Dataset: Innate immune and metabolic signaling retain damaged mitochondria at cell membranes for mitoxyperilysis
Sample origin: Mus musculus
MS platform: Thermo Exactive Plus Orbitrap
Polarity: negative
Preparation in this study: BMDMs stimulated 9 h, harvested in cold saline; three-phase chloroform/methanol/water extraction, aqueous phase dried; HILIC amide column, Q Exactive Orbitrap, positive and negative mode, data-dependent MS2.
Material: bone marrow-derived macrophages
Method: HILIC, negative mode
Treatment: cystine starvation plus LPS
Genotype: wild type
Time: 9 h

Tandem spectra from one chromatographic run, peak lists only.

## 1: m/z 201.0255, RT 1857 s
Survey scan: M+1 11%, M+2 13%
| m/z | rel. int. |
|---|---|
| 59.0133 | 100 |
| 157.0357 | 8 |
| 201.0256 | 6 |

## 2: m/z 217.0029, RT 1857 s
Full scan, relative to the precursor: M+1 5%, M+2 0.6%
| m/z | rel. int. |
|---|---|
| 59.0133 | 100 |
| 174.9925 | 40 |
| 217.0030 | 7 |

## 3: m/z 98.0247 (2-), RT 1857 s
| m/z | rel. int. |
|---|---|
| 98.0247 | 100 |
| 116.1926 | 1 |
| 62.7614 | 1 |
| 105.1536 | 1 |
| 81.5530 | 1 |
| 94.7411 | 1 |
| 96.0239 | 1 |
| 111.3043 | 1 |
| 67.6215 | 1 |
| 53.2041 | 1 |
| 54.5470 | 1 |

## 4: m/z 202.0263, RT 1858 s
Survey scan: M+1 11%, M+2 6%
| m/z | rel. int. |
|---|---|
| 59.0133 | 100 |
| 60.0166 | 13 |
| 202.0269 | 6 |
| 158.0361 | 5 |

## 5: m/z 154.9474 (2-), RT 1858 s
| m/z | rel. int. |
|---|---|
| 154.9474 | 100 |
| 172.9578 | 9 |
| 59.0132 | 2 |
| 84.0453 | 2 |
| 72.9926 | 1 |
| 121.0847 | 1 |
| 109.9737 | 1 |
| 143.1643 | 1 |
| 66.5384 | 1 |
| 93.7796 | 1 |
| 94.3263 | 1 |
| 153.1447 | 1 |
| 88.7408 | 1 |
| 119.4007 | 1 |
| 125.4217 | 1 |
| 126.2799 | 1 |
| 55.4994 | 1 |
| 54.4480 | 1 |
| 100.2403 | 1 |
| 63.4560 | 1 |
| 51.0525 | 1 |
| 52.3488 | 1 |
| 60.6725 | 1 |
| 93.0019 | 1 |
| 53.9718 | 1 |
| 51.6618 | 1 |

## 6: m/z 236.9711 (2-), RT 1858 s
| m/z | rel. int. |
|---|---|
| 194.9817 | 100 |
| 59.0133 | 38 |
| 176.9711 | 15 |
| 133.9683 | 4 |

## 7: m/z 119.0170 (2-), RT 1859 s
| m/z | rel. int. |
|---|---|
| 119.0170 | 100 |
| 76.9697 | 41 |
| 94.9805 | 11 |
| 117.0013 | 3 |
| 60.9745 | 3 |
| 75.0333 | 2 |
| 101.0065 | 2 |
| 73.0291 | 2 |
| 91.5303 | 2 |
| 75.0084 | 2 |

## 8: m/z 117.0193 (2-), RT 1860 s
| m/z | rel. int. |
|---|---|
| 73.0291 | 100 |
| 117.0193 | 23 |
| 99.0087 | 9 |

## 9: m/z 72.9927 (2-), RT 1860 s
| m/z | rel. int. |
|---|---|
| 72.9927 | 100 |
| 57.3504 | 1 |
| 76.8235 | 1 |
| 65.6971 | 1 |
| 83.2048 | 1 |
| 51.7054 | 1 |

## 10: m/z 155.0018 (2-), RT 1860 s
| m/z | rel. int. |
|---|---|
| 172.9580 | 100 |
| 59.0132 | 94 |
| 72.9926 | 33 |
| 99.0710 | 26 |
| 71.0823 | 25 |
| 109.5901 | 24 |
| 109.9018 | 22 |
| 78.6842 | 22 |
| 132.2818 | 21 |
| 78.3561 | 21 |
| 85.7543 | 21 |
| 118.2896 | 19 |
| 84.0453 | 19 |
| 69.1194 | 19 |
| 72.4180 | 17 |
| 51.8029 | 17 |
| 71.3564 | 16 |

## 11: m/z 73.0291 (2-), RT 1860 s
| m/z | rel. int. |
|---|---|
| 73.0291 | 100 |
| 64.8060 | 1 |
| 66.2057 | 1 |
| 63.1445 | 1 |
| 83.0825 | 1 |
| 79.1644 | 1 |
| 75.0302 | 1 |
| 65.8305 | 1 |
| 51.6434 | 1 |
| 63.4472 | 1 |
| 55.8127 | 1 |

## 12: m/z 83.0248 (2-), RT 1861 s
| m/z | rel. int. |
|---|---|
| 83.0248 | 100 |
| 65.0140 | 17 |
| 68.0011 | 5 |
| 89.0631 | 3 |
| 51.3682 | 3 |
| 67.2144 | 3 |
| 79.1010 | 3 |
| 88.4642 | 3 |
| 51.3059 | 3 |
| 76.7877 | 3 |

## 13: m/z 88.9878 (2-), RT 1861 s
| m/z | rel. int. |
|---|---|
| 59.0133 | 100 |
| 60.9926 | 75 |
| 88.9879 | 34 |
| 70.2526 | 5 |
| 59.4393 | 5 |
| 55.0428 | 5 |
| 56.6215 | 5 |
| 64.3217 | 4 |
| 56.5982 | 4 |
| 58.6231 | 4 |

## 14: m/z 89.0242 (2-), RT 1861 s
| m/z | rel. int. |
|---|---|
| 59.0132 | 100 |
| 89.0243 | 89 |
| 60.9925 | 49 |
| 100.2980 | 5 |
| 93.6176 | 5 |
| 57.6737 | 5 |
| 79.0577 | 5 |
| 85.9169 | 5 |
| 109.3601 | 4 |

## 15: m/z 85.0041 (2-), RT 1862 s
| m/z | rel. int. |
|---|---|
| 85.0041 | 100 |
| 57.9929 | 10 |
| 67.4861 | 1 |
| 80.6901 | 1 |
| 101.4015 | 1 |
| 104.3608 | 1 |
| 61.0871 | 1 |
| 50.8786 | 1 |
| 67.9390 | 1 |
| 75.2542 | 1 |

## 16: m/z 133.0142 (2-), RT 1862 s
| m/z | rel. int. |
|---|---|
| 115.0037 | 100 |
| 71.0134 | 43 |
| 133.0143 | 38 |
| 72.9927 | 9 |
| 89.0242 | 5 |

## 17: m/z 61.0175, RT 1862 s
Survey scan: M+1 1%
| m/z | rel. int. |
|---|---|
| 61.0175 | 100 |
| 60.9880 | 8 |
| 60.9925 | 4 |

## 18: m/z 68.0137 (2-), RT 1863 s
| m/z | rel. int. |
|---|---|
| 68.0137 | 100 |
| 50.0029 | 60 |
| 65.9981 | 3 |

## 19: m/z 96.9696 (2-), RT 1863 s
| m/z | rel. int. |
|---|---|
| 78.9587 | 100 |
| 96.9696 | 20 |

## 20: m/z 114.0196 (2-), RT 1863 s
| m/z | rel. int. |
|---|---|
| 96.0090 | 100 |
| 72.9927 | 24 |
| 52.0186 | 17 |
| 114.0197 | 13 |

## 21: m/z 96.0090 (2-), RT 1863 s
| m/z | rel. int. |
|---|---|
| 96.0090 | 100 |
| 77.9693 | 56 |
| 52.0186 | 44 |
| 68.0137 | 25 |
| 70.9897 | 7 |
| 66.1533 | 6 |
| 112.9383 | 6 |
| 66.4572 | 5 |
| 111.5482 | 5 |
| 98.9900 | 5 |
| 78.8440 | 5 |
| 57.9133 | 5 |
| 52.6320 | 5 |

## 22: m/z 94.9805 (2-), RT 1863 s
| m/z | rel. int. |
|---|---|
| 76.9697 | 100 |
| 94.9805 | 58 |

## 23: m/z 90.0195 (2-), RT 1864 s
| m/z | rel. int. |
|---|---|
| 90.0196 | 100 |
| 58.2081 | 21 |
| 66.7384 | 19 |
| 88.4102 | 19 |
| 51.7373 | 18 |
| 109.2757 | 18 |
| 97.1709 | 18 |
| 97.9636 | 17 |
| 69.2707 | 17 |
| 71.2222 | 16 |
| 66.6751 | 16 |
| 51.1012 | 15 |
| 50.5989 | 14 |

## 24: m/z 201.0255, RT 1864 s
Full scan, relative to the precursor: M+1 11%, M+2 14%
| m/z | rel. int. |
|---|---|
| 59.0133 | 100 |
| 157.0357 | 7 |
| 201.0255 | 7 |

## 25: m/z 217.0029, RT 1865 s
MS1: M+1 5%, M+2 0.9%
| m/z | rel. int. |
|---|---|
| 59.0133 | 100 |
| 174.9925 | 39 |
| 217.0030 | 7 |

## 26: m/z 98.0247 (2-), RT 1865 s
| m/z | rel. int. |
|---|---|
| 98.0247 | 100 |
| 70.0294 | 1 |
| 116.6390 | 1 |
| 100.5964 | 1 |
| 71.0134 | 1 |
| 114.4641 | 1 |
| 79.2214 | 1 |
| 67.9969 | 1 |
| 74.4080 | 1 |
| 110.6373 | 1 |
| 78.8454 | 1 |
| 69.6403 | 1 |
| 66.0817 | 1 |
| 79.1945 | 1 |
| 56.6278 | 1 |
| 88.5854 | 1 |
| 59.6887 | 1 |

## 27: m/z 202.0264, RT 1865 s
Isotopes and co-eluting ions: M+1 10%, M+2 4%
| m/z | rel. int. |
|---|---|
| 59.0133 | 100 |
| 60.0166 | 12 |
| 158.0363 | 6 |
| 202.0269 | 6 |

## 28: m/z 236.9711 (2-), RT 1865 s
| m/z | rel. int. |
|---|---|
| 194.9817 | 100 |
| 59.0133 | 40 |
| 176.9711 | 15 |
| 133.9680 | 4 |

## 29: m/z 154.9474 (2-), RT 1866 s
| m/z | rel. int. |
|---|---|
| 154.9474 | 100 |
| 172.9581 | 6 |
| 84.0452 | 2 |
| 130.0571 | 1 |
| 142.3029 | 1 |
| 72.9927 | 1 |
| 99.4021 | 1 |
| 153.2836 | 1 |
| 98.2626 | 1 |
| 102.6515 | 1 |
| 115.1810 | 1 |
| 94.1727 | 1 |
| 150.9998 | 1 |
| 106.4111 | 1 |
| 98.0566 | 1 |
| 62.7619 | 1 |
| 132.4579 | 1 |
| 85.0293 | 1 |
| 88.2433 | 1 |
| 63.3848 | 1 |
| 54.4527 | 1 |

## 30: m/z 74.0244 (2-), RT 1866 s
| m/z | rel. int. |
|---|---|
| 74.0243 | 100 |
| 57.9929 | 65 |
| 76.3852 | 3 |
| 62.4417 | 3 |
| 53.5516 | 3 |
| 77.6623 | 3 |
| 92.3166 | 3 |
| 56.0734 | 3 |
| 68.7225 | 3 |
| 82.8128 | 3 |
| 53.0713 | 3 |
| 56.2229 | 3 |
| 61.9631 | 3 |
